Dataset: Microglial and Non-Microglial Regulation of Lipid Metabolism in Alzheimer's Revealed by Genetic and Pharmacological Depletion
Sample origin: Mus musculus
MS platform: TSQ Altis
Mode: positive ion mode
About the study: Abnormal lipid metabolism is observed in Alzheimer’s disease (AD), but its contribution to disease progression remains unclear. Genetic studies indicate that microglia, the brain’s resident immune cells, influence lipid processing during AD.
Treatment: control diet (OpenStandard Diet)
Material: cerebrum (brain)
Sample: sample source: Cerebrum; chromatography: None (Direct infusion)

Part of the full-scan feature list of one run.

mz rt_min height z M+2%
677.3 5.14 2.9e5 - -
907.3 5.14 2.4e5 - -
866.6 5.16 3.2e5 - -
888.9 5.16 2.4e5 - -
616.6 5.17 2.2e5 - -
749.2 5.18 9.0e5 - -
718.5 5.18 3.0e5 - -
894.9 5.18 2.6e5 1 -
624.8 5.18 2.2e5 - -
704.5 5.20 3.5e5 - -
729.9 5.20 2.8e5 - -
879.7 5.20 2.7e5 - -
619.1 5.20 2.7e5 - -
677.9 5.20 2.6e5 - -
859.3 5.20 2.3e5 - -
601.8 5.20 2.3e5 - -
675.5 5.22 5.9e5 - -
898.6 5.22 3.3e5 - -
744.6 5.24 3.5e5 - -
876.6 5.24 2.8e5 - -
914.4 5.24 2.7e5 - -
886.4 5.24 2.3e5 - -
703.6 5.24 2.3e5 - -
859.5 5.25 3.2e5 - -
991.8 5.26 2.3e5 - -
935.0 5.28 2.3e5 - -
878.3 5.28 2.2e5 - -
653.7 5.29 4.7e5 - -
906.4 5.29 2.5e5 - -
778.3 5.30 5.7e5 - -
711.9 5.30 3.2e5 - -
744.3 5.30 2.5e5 - -
749.6 5.32 6.5e5 - -
619.5 5.32 2.4e5 - -
867.6 5.32 2.3e5 - -
846.6 5.33 4.5e5 - -
949.5 5.33 2.4e5 - -
726.9 5.33 2.3e5 - -
602.3 5.33 2.2e5 - -
829.3 5.34 3.4e5 - -
858.5 5.36 2.9e5 - -
718.0 5.36 2.8e5 - -
651.1 5.36 2.7e5 - -
605.4 5.36 2.4e5 - -
882.4 5.36 2.4e5 - -
639.6 5.37 2.5e5 - -
612.9 5.37 2.3e5 - -
717.2 5.38 2.7e5 - -
662.4 5.38 2.3e5 - -
973.7 5.38 2.2e5 - -
901.5 5.40 2.7e5 - -
899.9 5.40 2.6e5 - -
714.5 5.40 2.6e5 - -
889.9 5.40 2.4e5 - -
869.5 5.41 3.0e5 - -
929.5 5.41 2.5e5 - -
663.6 5.41 2.5e5 - -
923.7 5.41 2.3e5 - -
664.6 5.41 2.3e5 - -
919.6 5.41 2.2e5 - -
629.2 5.42 2.9e5 - -
641.4 5.42 2.6e5 - -
700.0 5.44 4.2e5 - -
690.6 5.44 2.5e5 - -
920.7 5.44 2.4e5 - -
903.7 5.44 2.3e5 - -
721.1 5.44 2.3e5 - -
612.3 5.44 2.2e5 - -
866.4 5.45 2.6e5 - -
852.1 5.45 2.2e5 - -
717.6 5.46 3.6e5 - -
857.0 5.46 2.6e5 - -
865.0 5.46 2.5e5 - -
690.1 5.46 2.5e5 - -
613.5 5.46 2.4e5 - -
895.3 5.46 2.3e5 - -
645.5 5.48 3.2e5 - -
719.8 5.48 2.8e5 - -
916.0 5.48 2.4e5 - -
865.6 5.50 2.7e5 - -
708.1 5.50 2.6e5 - -
729.0 5.50 2.2e5 - -
750.3 5.52 6.7e5 - -
601.3 5.52 3.1e5 - -
898.1 5.52 2.9e5 - -
629.1 5.52 2.7e5 - -
620.8 5.52 2.3e5 - -
723.6 5.53 1.6e6 - -
912.0 5.53 2.2e5 - -
728.6 5.54 2.9e5 - -
687.6 5.56 3.3e5 - -
915.7 5.56 2.8e5 1 -
729.9 5.56 2.8e5 - -
990.5 5.56 2.4e5 1 -
875.8 5.56 2.3e5 - -
866.9 5.56 2.2e5 - -
689.5 5.57 2.5e5 - -
946.0 5.57 2.5e5 - -
706.0 5.57 2.3e5 - -
944.5 5.58 2.3e5 - -
745.0 5.60 2.4e5 - -
729.4 5.61 3.0e5 - -
719.6 5.61 3.0e5 - -
870.1 5.61 2.6e5 - -
688.7 5.61 2.4e5 - -
918.7 5.61 2.3e5 - -
731.2 5.62 4.9e5 - -
711.8 5.64 4.5e5 - -
878.1 5.64 2.7e5 - -
637.3 5.65 3.7e5 - -
826.2 5.65 3.5e5 - -
644.4 5.65 2.3e5 - -
876.4 5.66 3.5e5 - -
688.2 5.66 2.9e5 - -
873.6 5.66 2.3e5 - -
613.3 5.68 2.5e5 - -
978.6 5.68 2.4e5 - -
726.8 5.69 2.9e5 - -
615.3 5.69 2.6e5 - -
947.0 5.69 2.4e5 - -
627.3 5.69 2.3e5 - -
731.5 5.70 5.6e5 - -
870.6 5.70 3.3e5 - -
930.9 5.70 2.6e5 - -
875.5 5.70 2.4e5 - -
972.3 5.70 2.3e5 - -
729.2 5.72 2.6e5 - -
750.6 5.73 6.8e5 - -
730.2 5.73 3.9e5 - -
704.1 5.73 2.9e5 - -
921.0 5.73 2.8e5 - -
889.5 5.73 2.7e5 - -
912.3 5.73 2.5e5 - -
687.2 5.74 3.7e5 - -
881.2 5.74 2.2e5 - -
899.6 5.76 3.5e5 1 -
867.3 5.76 2.5e5 - -
659.4 5.76 2.3e5 - -
712.1 5.77 2.7e5 - -
699.6 5.77 2.6e5 - -
713.3 5.77 2.2e5 - -
637.5 5.78 3.3e5 - -
886.6 5.78 2.6e5 - -
689.6 5.78 2.5e5 - -
663.2 5.78 2.5e5 - -
651.8 5.78 2.5e5 - -
884.0 5.78 2.2e5 - -
860.6 5.80 4.9e5 - -
621.4 5.80 3.2e5 - -
676.4 5.80 2.9e5 - -
728.2 5.80 2.5e5 - -
915.1 5.80 2.5e5 - -
947.6 5.80 2.3e5 - -
646.6 5.80 2.3e5 - -
937.5 5.80 2.3e5 - -
929.6 5.80 2.2e5 - -
619.4 5.81 2.7e5 - -
746.7 5.82 1.0e6 - -
831.2 5.82 3.4e5 - -
847.6 5.84 4.0e5 - -
715.7 5.84 2.3e5 - -
688.5 5.85 3.2e5 - -
897.6 5.85 3.2e5 - -
617.1 5.85 2.3e5 - -
651.0 5.85 2.3e5 - -
729.5 5.86 2.7e5 - -
896.9 5.86 2.4e5 - -
605.4 5.88 2.6e5 - -
916.1 5.88 2.5e5 - -
948.0 5.88 2.5e5 - -
727.4 5.89 3.6e5 - -
912.7 5.89 2.6e5 - -
687.6 5.91 3.4e5 - -
667.2 5.91 2.9e5 - -
827.8 5.91 2.7e5 - -
882.3 5.91 2.6e5 - -
714.3 5.91 2.5e5 - -
615.4 5.91 2.4e5 - -
625.7 5.91 2.4e5 - -
662.5 5.91 2.3e5 - -
858.2 5.91 2.3e5 - -
859.6 5.92 2.5e5 - -
945.0 5.92 2.5e5 - -
625.4 5.92 2.5e5 - -
703.2 5.92 2.5e5 - -
876.8 5.92 2.4e5 - -
935.7 5.92 2.2e5 - -
730.5 5.93 4.8e5 - -
865.8 5.93 2.7e5 - -
899.2 5.93 2.5e5 - -
900.7 5.93 2.4e5 - -
611.4 5.93 2.4e5 - -
660.1 5.93 2.2e5 - -
603.4 5.95 3.0e5 - -
633.0 5.96 2.5e5 - -
639.1 5.96 2.4e5 - -
936.6 5.96 2.3e5 - -
900.0 5.97 2.6e5 - -
645.6 5.97 2.5e5 - -
704.8 5.97 2.4e5 - -
